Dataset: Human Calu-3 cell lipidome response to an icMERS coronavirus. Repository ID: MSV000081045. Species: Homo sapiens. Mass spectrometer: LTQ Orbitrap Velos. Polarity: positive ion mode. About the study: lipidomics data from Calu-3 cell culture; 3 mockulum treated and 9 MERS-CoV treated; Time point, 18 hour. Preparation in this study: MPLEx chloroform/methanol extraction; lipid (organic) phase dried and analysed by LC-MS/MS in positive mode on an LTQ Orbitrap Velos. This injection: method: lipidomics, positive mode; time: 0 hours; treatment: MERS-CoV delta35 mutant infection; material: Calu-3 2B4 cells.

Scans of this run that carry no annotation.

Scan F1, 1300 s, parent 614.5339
strong (>30%): 475.480 502.478
medium (5-30%): 140.140 460.408 476.422 503.432 555.326 596.395 597.487
weak (<5%): 253.311 348.033 358.136 359.103 364.281 415.419 461.456 482.417 501.699 517.436 528.626 547.513 554.277 598.541 599.645

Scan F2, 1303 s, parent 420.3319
strong (>30%): 171.083 403.294
medium (5-30%): 266.287

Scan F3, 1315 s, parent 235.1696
strong (>30%): 179.096 193.008 217.153
medium (5-30%): 123.049 128.895 135.055 137.183 138.098 149.081 151.152 159.118 165.192 177.159 189.179 194.038 218.115
weak (<5%): 122.072 139.128 150.135 161.133 167.114 199.256

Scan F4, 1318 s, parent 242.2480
strong (>30%): 224.164 225.198
medium (5-30%): 100.934 116.134 121.108 122.142 138.861 161.010 169.168 183.063 184.101 200.192 201.210 206.169 209.231 214.992 226.260
weak (<5%): 114.065 129.072 135.140 143.101 153.185 156.989 171.104 185.047 186.124 207.206 208.251

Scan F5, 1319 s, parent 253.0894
strong (>30%): 211.043 235.274
medium (5-30%): 95.126 111.141 121.072 123.014 125.115 128.839 137.152 150.960 163.113 165.036 175.022 179.206 181.219 183.212 193.096 195.195 196.034 207.241 217.227
weak (<5%): 71.079 99.022 138.129 139.108 167.087 169.129 200.124

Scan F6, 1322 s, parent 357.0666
strong (>30%): 357.067
medium (5-30%): 268.996 285.009 287.006
weak (<5%): 94.953 128.954 130.149 150.197 153.892 266.999 267.998 273.113 286.010 296.294

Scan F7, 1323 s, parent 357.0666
strong (>30%): 268.974
medium (5-30%): 267.052 268.046 269.972 271.113 273.202 284.887 287.064 297.294 314.294 315.375 327.944 339.413 340.276 348.731
weak (<5%): 141.129 142.984 185.098 201.114 225.265 227.109 245.128 257.011 295.294 321.242 327.209 329.348 341.139

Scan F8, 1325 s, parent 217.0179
strong (>30%): 155.020 157.131 173.084 199.104
medium (5-30%): 111.012 114.017 128.998 130.130 147.093 158.062 189.137
weak (<5%): 101.136 115.029 133.084 137.175 194.042 199.931

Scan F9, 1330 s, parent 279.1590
strong (>30%): 172.099 205.036 261.286
medium (5-30%): 149.038 167.043 175.091 191.158 204.131 219.182 237.213 243.225 262.234
weak (<5%): 111.062 116.124 137.073 161.124 165.034 178.111 181.153 201.159 203.214 217.263 221.173 223.110 245.212 251.221 252.180 270.196

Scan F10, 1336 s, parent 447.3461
strong (>30%): 128.953 149.023 293.303
medium (5-30%): 92.038 185.905 196.015 292.302 304.953 340.885 344.372 345.206

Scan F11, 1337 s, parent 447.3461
strong (>30%): 289.175 447.343
medium (5-30%): 85.034 98.938 141.087 307.293 389.399 429.365 430.265 431.225
weak (<5%): 117.007 148.984 183.212 207.239 272.183 279.099 309.271 325.304 347.390 351.676 361.948 384.876 387.351 403.344 404.252 417.692 419.361 439.340

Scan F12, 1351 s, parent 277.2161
strong (>30%): 151.064 165.119 175.056 235.159 259.200
medium (5-30%): 69.024 81.038 109.053 111.128 134.916 149.120 155.106 161.174 163.026 177.191 189.134 193.179 203.236 207.153 217.176 221.122 249.231 260.139
weak (<5%): 127.013 181.181 201.099 218.222 231.137

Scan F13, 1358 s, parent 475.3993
strong (>30%): 363.307
medium (5-30%): 321.305 364.355 403.468 419.317 457.386 458.460 460.528
weak (<5%): 195.169 322.368 376.230 459.421 461.535

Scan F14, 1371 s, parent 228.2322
strong (>30%): 128.071 210.171 211.178
medium (5-30%): 88.001 128.925 135.016 168.052 169.132 170.105 171.100 172.191 182.182 183.156 186.093 187.189 192.043 193.105
weak (<5%): 98.985 113.038 133.098 140.014 153.174 166.089 174.011 199.052 212.168

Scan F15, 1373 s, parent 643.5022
strong (>30%): 531.406 557.504 613.538
medium (5-30%): 378.334 445.413 475.537 489.592 490.490 516.697 558.608 587.519 615.650 625.589
weak (<5%): 348.347 429.281 488.487 501.445 504.423 532.494 583.212 585.490 626.554 635.043

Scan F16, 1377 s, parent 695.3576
strong (>30%): 523.373 597.597 610.180 611.109 632.530 651.263 664.943 677.853 678.705 686.768
medium (5-30%): 277.270 432.511 453.304 483.540 504.326 507.353 509.435 510.386 529.270 577.103 613.269 621.703 629.109 636.393 637.584 639.532 660.537 673.138

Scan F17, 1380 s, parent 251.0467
strong (>30%): 233.116
medium (5-30%): 104.989 121.094 123.059 149.069 175.040 181.074 187.039 191.237 193.138 208.216 209.190 215.181 234.237
weak (<5%): 109.079 111.101 117.119 133.108 135.130 151.133 153.077 163.048 164.171 165.040 205.124 223.090

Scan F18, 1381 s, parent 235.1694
strong (>30%): 178.996 192.939 217.065
medium (5-30%): 109.132 128.958 135.040 137.108 149.012 165.000 166.939 175.125 179.859 189.069 191.138 194.081 207.169 218.074 219.095
weak (<5%): 56.988 111.061 119.005 125.119 136.074 138.008 139.032 151.018 175.893 205.176

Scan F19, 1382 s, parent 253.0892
strong (>30%): 210.994 235.147
medium (5-30%): 83.104 123.161 128.936 177.206 192.948 195.017 196.195 207.149 236.079
weak (<5%): 99.090 109.042 111.134 125.100 126.059 139.097 141.128 151.082 165.199 175.158 178.143 179.181 183.091 194.110 197.018 215.872 224.992

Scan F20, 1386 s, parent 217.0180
strong (>30%): 155.095 157.092 173.105 199.057
medium (5-30%): 103.952 111.148 115.084 129.169 130.059 146.970 161.046 175.034 213.158
weak (<5%): 54.960 89.100 91.961 118.959 135.109 159.115 164.130 195.039 200.109

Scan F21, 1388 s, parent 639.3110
strong (>30%): 583.248 639.312
medium (5-30%): 526.183 527.185 582.245
weak (<5%): 394.090 395.091

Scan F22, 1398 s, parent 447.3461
strong (>30%): 141.035 289.086 307.277 429.314 431.163
medium (5-30%): 85.109 99.035 148.982 223.134 268.098 318.020 336.336 340.939 362.091 373.191 387.340 389.396 403.315 411.411 430.294 439.090
weak (<5%): 96.881 212.846 265.209 311.338 369.371 401.459 402.446

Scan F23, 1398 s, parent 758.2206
strong (>30%): 184.073
medium (5-30%): 149.045 221.084 281.051 283.264 299.062 341.018 355.068 359.029 415.040
weak (<5%): 98.914 137.905 147.067 150.962 206.226 225.043 239.095 312.339 326.968 332.251 344.975 465.188 476.113 497.854 627.851 650.179 656.463 709.609

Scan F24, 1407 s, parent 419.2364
strong (>30%): 117.004 221.091 297.150 401.281
medium (5-30%): 127.133 193.078 219.142 265.263 275.211 335.137 363.193 402.327
weak (<5%): 181.102 195.165 293.254 297.917 305.287 323.239 359.194 361.142 361.946

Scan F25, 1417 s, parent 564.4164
strong (>30%): 480.426 508.409
medium (5-30%): 479.377 481.423 509.486 546.417 547.445
weak (<5%): 381.368 393.270 425.217 435.079 477.270 490.405 504.313 505.059 506.261 507.357 518.557 519.679 528.486 555.990

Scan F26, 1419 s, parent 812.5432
strong (>30%): 207.997 605.613 627.585 725.558
medium (5-30%): 606.666 714.620
weak (<5%): 341.329 451.139 613.797 645.679 701.709 709.317 726.568 728.381 730.313 751.459 753.646 754.531 782.024 794.627 795.767

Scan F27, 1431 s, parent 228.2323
strong (>30%): 193.074 210.144 211.158
medium (5-30%): 85.103 88.094 111.968 128.089 128.941 140.958 147.107 151.192 153.979 168.197 169.082 170.084 175.142 183.170 186.116
weak (<5%): 57.070 86.080 95.115 101.021 111.085 137.087 182.185 193.981 200.215 207.223

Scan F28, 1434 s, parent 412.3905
strong (>30%): 352.322 394.440
medium (5-30%): 147.992 301.174 326.880 350.360 353.213 366.441 367.410 370.185 395.367
weak (<5%): 129.969 227.078 257.164 267.086 273.070 309.321 322.123 334.283 335.178 338.339 376.379 396.407

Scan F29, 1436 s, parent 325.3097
strong (>30%): 267.251 298.324 308.283
medium (5-30%): 250.947 309.352
weak (<5%): 151.161 175.006 205.084 266.105 268.273 284.251 290.219 291.351

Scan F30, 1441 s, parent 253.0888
strong (>30%): 210.979 235.104
medium (5-30%): 95.072 123.074 128.998 137.013 151.034 165.173 177.024 193.051 195.047 196.103 197.073 207.114 209.120 217.235 225.210 236.158
weak (<5%): 59.088 85.024 109.050 110.975 153.076 169.035 179.149 183.147 206.110 248.020

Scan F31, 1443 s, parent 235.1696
strong (>30%): 179.130 192.997 217.124
medium (5-30%): 95.048 113.101 123.080 128.927 135.010 151.011 165.174 175.129 176.984 178.084 180.029 189.119 194.029 207.126 218.022
weak (<5%): 101.009 102.963 105.119 108.958 121.112 153.011 157.004 159.172 167.153 224.033

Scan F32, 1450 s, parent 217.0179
strong (>30%): 155.046 157.038 173.089 199.160
medium (5-30%): 129.055 158.145 159.066 161.144 175.197 199.890
weak (<5%): 83.023 97.066 114.060 130.140 149.180 189.083 215.105

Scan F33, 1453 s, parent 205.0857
strong (>30%): 111.139 149.125 163.088 177.130 187.119 187.993
medium (5-30%): 105.007 119.031 123.052 135.179 147.031 148.114 152.033 163.905 173.084 178.133 202.177

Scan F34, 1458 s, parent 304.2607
strong (>30%): 286.288 287.159
medium (5-30%): 113.034 135.030 151.137 164.971 166.008 175.086 190.110 191.061 192.114 203.194 204.108 206.183 206.983 215.140 216.058 217.234 218.129 219.165 220.134 221.057 230.129 246.213 247.037 261.216 262.083 262.954

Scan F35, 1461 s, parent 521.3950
strong (>30%): 461.481 503.413 504.525
medium (5-30%): 189.179 265.069 345.290 367.308 385.419 391.428 419.476 421.449 436.276 437.325 459.477 463.175 464.212 465.446 476.177 485.333 493.524 495.195 505.294 512.972
weak (<5%): 219.073 335.321 363.440 460.312 477.270

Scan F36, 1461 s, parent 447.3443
strong (>30%): 128.953
medium (5-30%): 106.862 127.830 149.024 154.821 206.814 258.290 447.345
weak (<5%): 228.290 373.924

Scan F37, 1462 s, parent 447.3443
strong (>30%): 141.103 289.257 307.182 429.445 431.269
medium (5-30%): 85.107 99.104 128.912 148.974 333.196 337.399 362.018 365.301 377.086 389.229 390.172 391.401 430.370
weak (<5%): 284.164 290.260 301.327 346.225 349.432 361.182 366.257 372.284 404.250 428.518

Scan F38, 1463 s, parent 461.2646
strong (>30%): 155.115 443.352 444.394
medium (5-30%): 141.161 255.109 289.167 301.360 303.183 307.225 321.200 341.334 375.847 377.025 379.901 387.319 388.297 401.261 403.349 445.402 459.292
weak (<5%): 267.221 317.217 319.016 338.293 342.387 360.115 399.440 425.307

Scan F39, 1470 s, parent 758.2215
strong (>30%): 184.073
medium (5-30%): 149.045 221.085 225.042 281.051 299.061 341.017 359.029
weak (<5%): 125.000 125.031 128.953 147.067 211.854 266.870 324.990 326.966 344.980 359.867 371.359 437.112 523.364 656.423

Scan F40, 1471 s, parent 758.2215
strong (>30%): 183.973 281.003 429.149 503.130
medium (5-30%): 299.056 341.063 355.129 415.120 673.387 698.594 739.642 740.563 741.504
weak (<5%): 264.993 364.254 445.285 477.544 480.168 489.021 615.512 697.270 700.521 701.458 710.525 722.434 726.530 727.505 749.507

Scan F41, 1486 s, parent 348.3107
strong (>30%): 230.195 262.999 305.285 330.342 331.259
medium (5-30%): 86.092 90.081 109.081 132.984 149.055 150.982 163.097 179.809 193.031 228.242 249.163 258.072 271.225 273.226 276.165 287.254 288.291 291.231 303.010 312.355 313.284 318.363 332.310

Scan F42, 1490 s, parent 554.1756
strong (>30%): 536.439 537.460
medium (5-30%): 343.412 351.273 369.386 371.112 382.100 469.488 470.320 491.552 494.056 496.507 509.538 518.986 519.602 535.785
weak (<5%): 205.171 283.145 299.169 337.239 365.385 400.276 448.339 477.370 480.306 492.390 495.678 497.239

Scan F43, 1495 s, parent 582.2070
strong (>30%): 371.111
medium (5-30%): 519.169 564.663 565.563
weak (<5%): 223.063 311.361 326.176 496.783 522.348 537.427 563.883

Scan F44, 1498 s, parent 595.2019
strong (>30%): 339.286 430.306 465.273 507.318 510.085 511.076 521.699 535.463 537.296 550.419 552.770 559.483 576.724 577.576 578.333 587.670
medium (5-30%): 227.241 264.768 317.288 367.351 376.981 433.267 447.485 536.144 539.356 553.657 560.402 586.446

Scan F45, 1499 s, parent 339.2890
strong (>30%): 265.310 321.257 339.286
medium (5-30%): 95.027 121.050 149.138 247.264 279.075 283.262 303.271
weak (<5%): 81.019 109.078 123.077 134.994 137.088 139.079 153.053 163.140 165.213 167.128 199.161 219.172 241.245 267.303 281.052 293.336 304.369 322.313

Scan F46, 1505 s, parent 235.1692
strong (>30%): 179.090 193.037 217.175
medium (5-30%): 110.954 123.117 147.051 151.138 165.190 175.156 175.970 189.173 191.166
weak (<5%): 95.084 105.067 128.977 132.989 137.150 161.136 163.205 177.140 194.134 195.148 199.139 201.116 203.142 205.143 218.197

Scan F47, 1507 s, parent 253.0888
strong (>30%): 193.056 195.065 211.013 235.140
medium (5-30%): 109.062 122.972 150.973 153.045 165.157 168.982 174.989 179.159 194.007 195.988 207.202 209.130 217.140 236.173
weak (<5%): 71.098 111.042 112.017 137.095 138.100 167.019 183.091 209.869 211.913 221.012

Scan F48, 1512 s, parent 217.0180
strong (>30%): 155.055 157.019 173.029 199.183
medium (5-30%): 111.017 115.057 130.073 133.126 147.030 159.130 161.134 175.964
weak (<5%): 129.002 157.957 171.012 197.863

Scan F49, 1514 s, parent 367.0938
strong (>30%): 308.922 340.055 349.276
medium (5-30%): 123.041 137.083 151.126 181.146 233.206 239.140 251.274 253.128 265.276 267.227 293.211 301.363 307.272 310.120 311.347 321.297 331.352 339.290 350.255
weak (<5%): 114.141 125.011 187.111 211.219 275.302 279.109

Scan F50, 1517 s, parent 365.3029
strong (>30%): 347.351
medium (5-30%): 96.980 123.055 127.116 151.179 175.221 191.132 203.156 267.227 269.201 281.266 289.281 299.316 303.192 305.227 307.175 308.047 309.294 319.337 320.199 324.331 329.399 337.362 348.288
weak (<5%): 165.053 243.153 277.224 295.277

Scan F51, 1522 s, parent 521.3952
strong (>30%): 503.440
medium (5-30%): 375.382 389.974 401.302 436.187 447.454 461.312 463.257 464.065 465.482 475.469 476.483 485.453 504.399 505.331
weak (<5%): 215.012 251.120 351.055 358.282 377.323 429.414 436.944 457.418 462.208 477.324 479.161 486.272 489.492
